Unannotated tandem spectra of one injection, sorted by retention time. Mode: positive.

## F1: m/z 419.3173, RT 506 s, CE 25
85.102 | 0.43; 87.934 | 0.08; 90.978 | 0.31; 149.024 | 1.00; 166.051 | 0.07; 167.034 | 0.08; 220.935 | 0.10; 282.906 | 0.20; 297.018 | 0.07; 300.917 | 0.07; 350.893 | 0.13

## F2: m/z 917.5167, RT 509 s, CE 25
101.944 | 0.03; 268.981 | 0.03; 286.991 | 1.00; 287.029 | 0.03; 305.004 | 0.05; 485.203 | 0.03; 647.262 | 0.03; 917.517 | 0.84

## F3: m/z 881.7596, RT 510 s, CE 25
86.097 | 0.01; 97.970 | 0.03; 109.857 | 0.01; 265.256 | 0.01; 283.021 | 0.05; 301.987 | 0.01; 304.326 | 0.01; 577.520 | 0.06; 580.542 | 0.03; 599.505 | 0.09; 603.535 | 0.03; 607.562 | 0.02; 625.521 | 0.05; 881.760 | 1.00

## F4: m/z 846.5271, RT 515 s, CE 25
79.938 | 0.02; 86.097 | 0.13; 146.982 | 0.29; 184.075 | 0.02; 500.314 | 0.03; 573.487 | 0.13; 595.472 | 0.83; 719.464 | 0.57; 778.375 | 0.03; 778.539 | 1.00

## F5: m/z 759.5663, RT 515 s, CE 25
86.097 | 0.04; 125.001 | 0.03; 184.074 | 1.00; 185.078 | 0.38; 186.079 | 0.26; 187.082 | 0.03; 299.062 | 0.03; 300.063 | 0.02

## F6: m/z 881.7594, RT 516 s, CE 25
97.970 | 0.03; 283.021 | 0.02; 286.709 | 0.01; 491.243 | 0.01; 492.948 | 0.01; 577.523 | 0.04; 579.534 | 0.02; 580.544 | 0.02; 599.502 | 0.07; 603.541 | 0.03; 608.578 | 0.02; 625.520 | 0.05; 842.404 | 0.01; 881.759 | 1.00

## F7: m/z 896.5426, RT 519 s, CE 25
86.097 | 0.14; 92.058 | 0.02; 146.982 | 0.20; 513.240 | 0.02; 550.333 | 0.03; 623.506 | 0.11; 645.488 | 1.00; 769.481 | 0.63; 828.554 | 0.85

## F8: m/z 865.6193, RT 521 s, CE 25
86.097 | 0.04; 125.001 | 0.03; 184.074 | 1.00; 185.077 | 0.02; 806.573 | 0.14; 807.573 | 0.04

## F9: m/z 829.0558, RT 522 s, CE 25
86.097 | 0.17; 146.982 | 0.31; 513.240 | 0.03; 623.506 | 0.12; 645.488 | 1.00; 646.490 | 0.03; 769.481 | 0.43

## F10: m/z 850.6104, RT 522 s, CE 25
86.097 | 0.05; 95.086 | 0.03; 125.001 | 0.02; 184.074 | 1.00; 239.238 | 0.02; 551.504 | 0.11; 576.511 | 0.06; 577.521 | 0.23; 806.571 | 0.16

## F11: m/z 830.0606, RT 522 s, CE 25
86.097 | 0.16; 146.982 | 0.32; 514.244 | 0.02; 624.510 | 0.11; 645.489 | 0.16; 646.491 | 1.00; 647.495 | 0.02; 769.482 | 0.04; 770.484 | 0.43

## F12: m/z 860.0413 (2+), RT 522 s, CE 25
86.097 | 0.30; 146.983 | 0.23; 184.074 | 0.24; 478.331 | 0.34; 550.331 | 0.28; 623.506 | 0.26; 634.285 | 0.22; 645.489 | 0.93; 646.491 | 0.22; 769.481 | 0.59; 828.555 | 0.63; 844.519 | 0.35; 890.525 | 1.00; 891.526 | 0.37

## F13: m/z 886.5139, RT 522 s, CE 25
86.097 | 0.19; 92.059 | 0.03; 146.982 | 0.23; 184.074 | 0.12; 478.332 | 0.06; 550.332 | 0.08; 551.334 | 0.03; 623.508 | 0.12; 645.489 | 1.00; 646.491 | 0.12; 769.481 | 0.62; 770.485 | 0.08; 828.555 | 0.84; 829.554 | 0.07

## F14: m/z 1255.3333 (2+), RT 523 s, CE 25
86.097 | 0.31; 146.982 | 0.21; 478.331 | 0.24; 550.331 | 0.51; 551.334 | 0.14; 623.507 | 0.14; 645.488 | 0.91; 646.492 | 0.36; 769.481 | 0.66; 770.483 | 0.27; 828.553 | 1.00; 829.556 | 0.49; 874.546 | 0.26; 875.549 | 0.12

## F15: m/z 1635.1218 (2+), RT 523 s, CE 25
85.495 | 0.02; 86.097 | 0.15; 92.059 | 0.04; 146.982 | 0.11; 198.090 | 0.04; 623.507 | 0.06; 645.488 | 0.72; 646.491 | 0.14; 769.481 | 0.58; 770.484 | 0.13; 820.589 | 0.03; 828.554 | 1.00; 829.557 | 0.25; 1635.123 | 0.04

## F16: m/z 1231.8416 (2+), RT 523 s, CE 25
86.097 | 0.13; 92.058 | 0.03; 146.982 | 0.14; 198.090 | 0.02; 623.506 | 0.07; 645.488 | 0.81; 646.491 | 0.15; 769.481 | 0.60; 770.485 | 0.12; 828.555 | 1.00; 829.558 | 0.21; 1634.122 | 0.03

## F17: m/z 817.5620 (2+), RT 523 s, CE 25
86.097 | 0.14; 146.982 | 0.10; 184.074 | 1.00; 226.634 | 0.06; 301.559 | 0.04; 478.331 | 0.17; 550.331 | 0.29; 622.494 | 0.04; 623.501 | 0.05; 645.489 | 0.40; 769.479 | 0.27; 806.572 | 0.18; 828.551 | 0.34; 1084.775 | 0.04

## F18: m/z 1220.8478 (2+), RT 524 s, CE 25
86.097 | 0.18; 146.982 | 0.11; 184.074 | 1.00; 478.332 | 0.10; 550.332 | 0.23; 623.503 | 0.07; 645.489 | 0.45; 646.492 | 0.14; 769.481 | 0.34; 770.483 | 0.10; 806.572 | 0.30; 828.554 | 0.55; 829.558 | 0.20; 1220.835 | 0.13

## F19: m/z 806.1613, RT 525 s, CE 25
86.097 | 0.06; 125.001 | 0.02; 184.074 | 1.00

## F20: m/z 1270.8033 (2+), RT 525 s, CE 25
86.097 | 0.35; 146.983 | 0.24; 184.075 | 0.14; 478.330 | 0.19; 550.332 | 0.38; 623.504 | 0.11; 645.488 | 1.00; 646.491 | 0.34; 769.483 | 0.65; 770.487 | 0.25; 828.555 | 0.91; 829.559 | 0.37; 906.487 | 0.11; 1712.026 | 0.10

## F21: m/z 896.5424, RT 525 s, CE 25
86.097 | 0.14; 92.058 | 0.02; 146.982 | 0.22; 550.331 | 0.03; 623.507 | 0.12; 645.488 | 1.00; 769.481 | 0.58; 828.555 | 0.81

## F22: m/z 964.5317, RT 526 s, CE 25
86.097 | 0.19; 92.060 | 0.03; 146.983 | 0.23; 314.036 | 0.05; 478.330 | 0.03; 513.241 | 0.03; 623.507 | 0.11; 645.488 | 1.00; 646.491 | 0.06; 708.226 | 0.03; 769.481 | 0.64; 770.480 | 0.03; 828.555 | 0.90; 829.564 | 0.04

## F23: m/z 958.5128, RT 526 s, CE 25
86.097 | 0.35; 146.983 | 0.28; 286.991 | 0.16; 478.330 | 0.37; 550.333 | 0.45; 623.503 | 0.25; 634.281 | 0.19; 645.489 | 0.85; 652.542 | 0.37; 769.482 | 0.52; 828.550 | 0.57; 844.514 | 0.37; 890.527 | 1.00; 958.525 | 0.38

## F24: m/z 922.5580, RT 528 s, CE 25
86.097 | 0.14; 94.949 | 0.03; 146.983 | 0.20; 513.239 | 0.03; 550.331 | 0.03; 649.522 | 0.11; 671.504 | 1.00; 795.497 | 0.62; 854.571 | 0.78

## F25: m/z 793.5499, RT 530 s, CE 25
86.097 | 0.19; 104.108 | 0.02; 146.982 | 0.15; 184.074 | 0.46; 185.078 | 0.06; 502.500 | 0.02; 542.493 | 0.86; 588.507 | 0.02; 610.490 | 0.09; 666.486 | 1.00; 716.384 | 0.02; 725.560 | 0.83; 734.480 | 0.04

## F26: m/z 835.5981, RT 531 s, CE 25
86.097 | 0.07; 125.001 | 0.04; 184.074 | 1.00; 185.078 | 0.29; 186.079 | 0.18; 835.608 | 0.06

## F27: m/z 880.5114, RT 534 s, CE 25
142.949 | 0.02; 465.237 | 0.09; 509.206 | 0.14; 596.226 | 0.02; 793.478 | 1.00; 880.511 | 0.20

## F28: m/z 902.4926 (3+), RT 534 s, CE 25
100.274 | 0.03; 301.531 | 0.02; 395.160 | 0.03; 465.237 | 0.05; 509.208 | 0.03; 574.253 | 0.02; 601.523 | 0.05; 602.527 | 0.07; 603.536 | 0.08; 604.541 | 0.05; 618.222 | 0.06; 815.461 | 0.46; 815.637 | 0.02; 902.493 | 1.00

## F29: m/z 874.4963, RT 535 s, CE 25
95.086 | 0.03; 223.973 | 0.09; 367.196 | 1.00; 477.231 | 0.05; 503.188 | 0.07; 575.506 | 0.11; 576.507 | 0.03; 577.522 | 0.06; 601.524 | 0.06; 787.463 | 0.34; 874.493 | 0.03

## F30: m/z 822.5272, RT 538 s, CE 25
86.097 | 0.25; 146.982 | 0.37; 162.956 | 0.13; 164.954 | 0.08; 184.074 | 0.13; 476.316 | 0.03; 549.489 | 0.22; 571.471 | 0.46; 639.459 | 0.04; 695.466 | 0.44; 754.539 | 1.00; 762.454 | 0.04; 763.459 | 0.34; 822.534 | 0.22

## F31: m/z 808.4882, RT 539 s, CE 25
86.097 | 0.06; 125.001 | 0.03; 167.980 | 0.03; 184.074 | 1.00; 185.078 | 0.11; 186.079 | 0.03; 373.213 | 0.02; 487.224 | 0.03; 552.249 | 0.03; 623.502 | 0.02; 808.483 | 0.37

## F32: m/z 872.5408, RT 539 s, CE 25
86.097 | 0.19; 146.982 | 0.25; 184.075 | 0.04; 313.274 | 0.06; 526.328 | 0.07; 573.486 | 0.06; 575.505 | 0.11; 599.507 | 0.15; 601.523 | 0.07; 621.373 | 0.05; 621.489 | 1.00; 745.340 | 0.04; 745.481 | 0.61; 804.555 | 0.98

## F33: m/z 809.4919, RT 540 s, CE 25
86.097 | 0.06; 125.001 | 0.03; 184.074 | 1.00; 185.078 | 0.10; 186.078 | 0.02

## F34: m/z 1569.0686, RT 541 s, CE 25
86.097 | 0.11; 146.982 | 0.09; 184.074 | 1.00; 185.078 | 0.20; 186.079 | 0.10; 621.488 | 0.38; 622.492 | 0.07; 745.481 | 0.23; 746.486 | 0.04; 783.577 | 0.06; 784.579 | 0.09; 785.583 | 0.05; 804.555 | 0.41; 805.558 | 0.09

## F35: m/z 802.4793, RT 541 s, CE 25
86.098 | 0.08; 179.983 | 0.19; 184.075 | 0.16; 313.275 | 0.04; 367.196 | 1.00; 449.202 | 0.05; 478.329 | 0.11; 479.335 | 0.05; 503.189 | 0.07; 526.332 | 0.13; 527.335 | 0.09; 661.463 | 0.05; 759.435 | 0.37; 802.477 | 0.32

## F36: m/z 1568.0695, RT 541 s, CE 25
86.097 | 0.05; 125.001 | 0.02; 184.074 | 1.00; 185.078 | 0.17; 186.079 | 0.06; 621.489 | 0.04; 745.481 | 0.02; 782.573 | 0.04; 783.577 | 0.09; 784.580 | 0.09; 785.583 | 0.04; 804.555 | 0.04

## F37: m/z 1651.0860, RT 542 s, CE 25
81.071 | 0.03; 91.055 | 0.02; 95.086 | 0.03; 131.086 | 0.02; 239.238 | 0.02; 313.275 | 0.04; 623.506 | 1.00; 624.509 | 0.16

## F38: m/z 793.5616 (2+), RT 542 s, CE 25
86.097 | 0.08; 146.983 | 0.06; 184.074 | 1.00; 185.078 | 0.06; 367.196 | 0.14; 368.201 | 0.05; 478.332 | 0.05; 526.334 | 0.09; 621.488 | 0.14; 624.513 | 0.13; 652.532 | 0.12; 745.485 | 0.12; 782.575 | 0.13; 804.553 | 0.18

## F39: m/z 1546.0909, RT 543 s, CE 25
86.097 | 0.03; 184.074 | 1.00; 185.077 | 0.03; 782.572 | 0.17; 783.576 | 0.05

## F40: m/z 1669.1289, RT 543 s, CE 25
86.097 | 0.04; 184.074 | 1.00; 185.077 | 0.02; 782.572 | 0.19; 783.576 | 0.04

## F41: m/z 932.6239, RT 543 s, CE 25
81.071 | 0.04; 91.055 | 0.03; 95.086 | 0.05; 105.071 | 0.03; 109.102 | 0.03; 119.086 | 0.04; 133.102 | 0.03; 203.180 | 0.05; 269.227 | 0.03; 286.991 | 0.18; 287.995 | 0.02; 341.306 | 0.46; 627.538 | 1.00; 655.560 | 0.04

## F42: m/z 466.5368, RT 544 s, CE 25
466.383 | 0.01; 466.415 | 0.01; 466.537 | 1.00; 466.696 | 0.01

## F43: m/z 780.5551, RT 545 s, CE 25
81.071 | 0.02; 86.097 | 0.29; 95.086 | 0.03; 135.118 | 0.02; 146.982 | 0.88; 184.074 | 0.39; 467.254 | 0.04; 575.506 | 0.34; 597.488 | 1.00; 721.481 | 0.63; 780.553 | 0.66

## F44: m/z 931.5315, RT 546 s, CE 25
268.981 | 0.03; 286.991 | 1.00; 305.002 | 0.04; 465.239 | 0.02; 485.208 | 0.03; 647.259 | 0.02; 653.553 | 0.08; 654.556 | 0.08; 931.532 | 0.82

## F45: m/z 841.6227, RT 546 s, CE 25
86.097 | 0.03; 184.074 | 1.00; 185.077 | 0.02; 782.574 | 0.16; 783.575 | 0.03

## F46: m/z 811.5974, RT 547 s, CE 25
86.097 | 0.06; 125.000 | 0.03; 184.074 | 1.00; 185.078 | 0.32; 186.079 | 0.23; 187.082 | 0.03; 811.603 | 0.07

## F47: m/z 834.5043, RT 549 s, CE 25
86.097 | 0.05; 125.000 | 0.03; 167.980 | 0.04; 184.074 | 1.00; 207.999 | 0.13; 373.213 | 0.03; 487.224 | 0.04; 552.248 | 0.04; 649.519 | 0.05; 834.500 | 0.56

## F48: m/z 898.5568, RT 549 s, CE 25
86.097 | 0.16; 146.982 | 0.27; 339.292 | 0.04; 489.239 | 0.02; 526.335 | 0.04; 625.520 | 0.09; 647.504 | 1.00; 771.497 | 0.60; 830.570 | 0.97

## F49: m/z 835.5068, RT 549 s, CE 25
86.097 | 0.05; 120.967 | 0.03; 125.001 | 0.03; 167.980 | 0.03; 184.074 | 1.00; 185.078 | 0.10; 207.999 | 0.15; 650.523 | 0.06; 835.504 | 0.39

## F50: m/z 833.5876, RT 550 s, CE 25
86.097 | 0.07; 125.001 | 0.02; 146.982 | 0.05; 184.074 | 1.00; 185.077 | 0.11; 648.507 | 0.03; 649.513 | 0.03; 650.515 | 0.11; 774.508 | 0.06; 833.589 | 0.11

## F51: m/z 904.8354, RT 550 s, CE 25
81.071 | 0.04; 83.087 | 0.03; 85.102 | 0.03; 91.055 | 0.03; 95.087 | 0.06; 109.102 | 0.04; 119.087 | 0.04; 133.102 | 0.03; 203.180 | 0.05; 269.227 | 0.03; 341.306 | 0.45; 395.317 | 0.03; 605.553 | 0.04; 627.538 | 1.00

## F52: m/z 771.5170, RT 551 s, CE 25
86.097 | 0.09; 125.000 | 0.04; 146.982 | 0.05; 184.074 | 1.00; 185.078 | 0.14; 194.983 | 0.02; 195.004 | 0.79; 196.074 | 0.05; 478.330 | 0.02; 502.329 | 0.05; 503.331 | 0.03; 577.522 | 0.15; 599.506 | 0.07; 771.515 | 0.15

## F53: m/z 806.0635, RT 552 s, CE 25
86.097 | 0.29; 146.982 | 0.64; 184.074 | 0.47; 597.489 | 0.18; 598.493 | 0.06; 600.506 | 0.11; 621.488 | 0.14; 622.492 | 1.00; 647.504 | 0.25; 648.507 | 0.06; 721.476 | 0.11; 746.484 | 0.48; 771.493 | 0.14; 780.556 | 0.13

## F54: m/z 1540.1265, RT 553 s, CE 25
86.097 | 0.32; 146.982 | 0.66; 184.074 | 0.22; 198.090 | 0.11; 575.506 | 0.17; 576.509 | 0.12; 597.488 | 0.68; 598.491 | 0.54; 599.495 | 0.07; 721.481 | 0.50; 722.485 | 0.45; 780.554 | 1.00; 781.558 | 1.00; 782.562 | 0.17

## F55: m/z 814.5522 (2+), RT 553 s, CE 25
81.071 | 0.03; 95.086 | 0.04; 119.086 | 0.03; 203.181 | 0.04; 204.184 | 0.03; 341.306 | 0.19; 342.310 | 0.25; 343.312 | 0.12; 502.333 | 0.03; 597.489 | 0.03; 627.537 | 0.12; 628.541 | 0.19; 629.544 | 1.00; 780.555 | 0.06

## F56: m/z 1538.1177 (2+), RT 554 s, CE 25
86.097 | 0.10; 86.725 | 0.03; 146.982 | 0.15; 198.090 | 0.03; 575.506 | 0.07; 597.488 | 0.39; 721.481 | 0.41; 772.588 | 0.04; 780.554 | 1.00; 1538.120 | 0.15

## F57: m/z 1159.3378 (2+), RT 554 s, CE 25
86.097 | 0.11; 86.726 | 0.03; 146.982 | 0.26; 198.090 | 0.02; 575.506 | 0.11; 576.508 | 0.02; 597.488 | 0.49; 598.491 | 0.09; 721.481 | 0.45; 722.484 | 0.09; 780.554 | 1.00; 781.558 | 0.21; 1538.122 | 0.05; 1539.112 | 0.02

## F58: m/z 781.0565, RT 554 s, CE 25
81.071 | 0.02; 86.097 | 0.25; 95.086 | 0.03; 146.982 | 0.88; 465.240 | 0.05; 575.505 | 0.31; 597.487 | 1.00; 598.491 | 0.02; 721.480 | 0.59

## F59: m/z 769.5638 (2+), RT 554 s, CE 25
86.097 | 0.10; 125.001 | 0.02; 146.983 | 0.12; 184.074 | 1.00; 301.525 | 0.04; 478.333 | 0.07; 502.331 | 0.24; 575.509 | 0.08; 597.489 | 0.27; 600.514 | 0.06; 721.482 | 0.20; 758.574 | 0.19; 780.554 | 0.38; 1036.778 | 0.05

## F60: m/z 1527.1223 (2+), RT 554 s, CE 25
86.097 | 0.33; 184.074 | 0.71; 198.090 | 0.56; 478.331 | 0.36; 502.331 | 1.00; 503.335 | 0.16; 575.506 | 0.16; 758.573 | 0.17; 780.549 | 0.41; 781.552 | 0.15; 1148.349 | 0.27; 1148.840 | 0.41; 1149.329 | 0.18; 1527.118 | 0.15

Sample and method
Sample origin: Mus musculus
MS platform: Thermo Q Exactive Plus Orbitrap
Run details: treatment: normal diet; time: 16 weeks; material: liver; genotype: LBP overexpression knock-in (LBP KI/KI); method: positive mode, reversed phase C18; chromatography: Reversed phase; ACQUITY UPLC CSH C18 (100 x 2.1mm,1.7um)
Data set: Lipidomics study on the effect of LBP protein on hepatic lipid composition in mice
